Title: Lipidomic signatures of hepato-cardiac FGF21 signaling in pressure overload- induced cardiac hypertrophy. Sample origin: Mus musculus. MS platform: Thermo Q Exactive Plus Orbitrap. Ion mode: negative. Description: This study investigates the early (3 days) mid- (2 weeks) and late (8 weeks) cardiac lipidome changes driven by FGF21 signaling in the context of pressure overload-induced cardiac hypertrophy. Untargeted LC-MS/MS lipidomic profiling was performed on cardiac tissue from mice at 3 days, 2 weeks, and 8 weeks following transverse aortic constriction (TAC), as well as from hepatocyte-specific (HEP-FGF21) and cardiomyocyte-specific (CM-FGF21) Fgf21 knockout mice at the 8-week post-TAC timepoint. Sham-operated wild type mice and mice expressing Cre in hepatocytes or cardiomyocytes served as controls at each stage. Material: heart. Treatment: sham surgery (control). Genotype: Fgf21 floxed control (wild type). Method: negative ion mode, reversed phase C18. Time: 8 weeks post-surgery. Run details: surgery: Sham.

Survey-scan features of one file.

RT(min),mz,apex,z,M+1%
13.14,178.8576,2.0e5,-,-
13.14,774.5814,1.2e5,-,-
13.14,872.6401,9.3e4,1,71
13.14,415.0217,8.8e4,-,-
13.14,226.9943,7.4e4,-,-
13.14,389.0061,6.9e4,-,-
13.14,353.0246,5.9e4,-,-
13.15,971.6533,3.9e5,1,59
13.15,176.8581,1.4e5,-,-
13.15,960.6705,1.3e5,1,80
13.15,803.6293,8.6e4,-,-
13.15,212.9972,8.1e4,-,-
13.15,501.0364,8.0e4,-,-
13.15,611.0341,7.2e4,-,-
13.15,627.0291,7.0e4,-,-
13.15,485.0246,7.0e4,-,-
13.15,445.0321,6.9e4,-,-
13.15,429.0370,6.9e4,-,-
13.15,854.5918,6.7e4,-,-
13.15,289.0118,6.4e4,-,-
13.15,607.0595,6.3e4,-,-
13.15,539.0347,6.3e4,-,-
13.15,230.9879,6.3e4,-,-
13.15,583.0398,6.2e4,-,-
13.17,847.6475,3.5e5,-,-
13.17,473.2828,2.8e5,1,37
13.17,1006.6057,2.4e5,1,65
13.17,709.6469,2.1e5,-,-
13.17,934.6563,2.0e5,-,-
13.17,279.1715,1.4e5,-,-
13.17,1005.6063,1.4e5,-,-
13.17,481.3327,9.9e4,-,-
13.17,1007.8985,9.9e4,-,-
13.17,469.0296,9.4e4,-,-
13.17,381.0198,8.4e4,-,-
13.17,267.0063,6.6e4,-,-
13.17,675.0472,6.0e4,-,-
13.17,525.0559,5.9e4,-,-
13.17,523.0595,5.9e4,-,-
13.17,557.0250,5.8e4,-,-
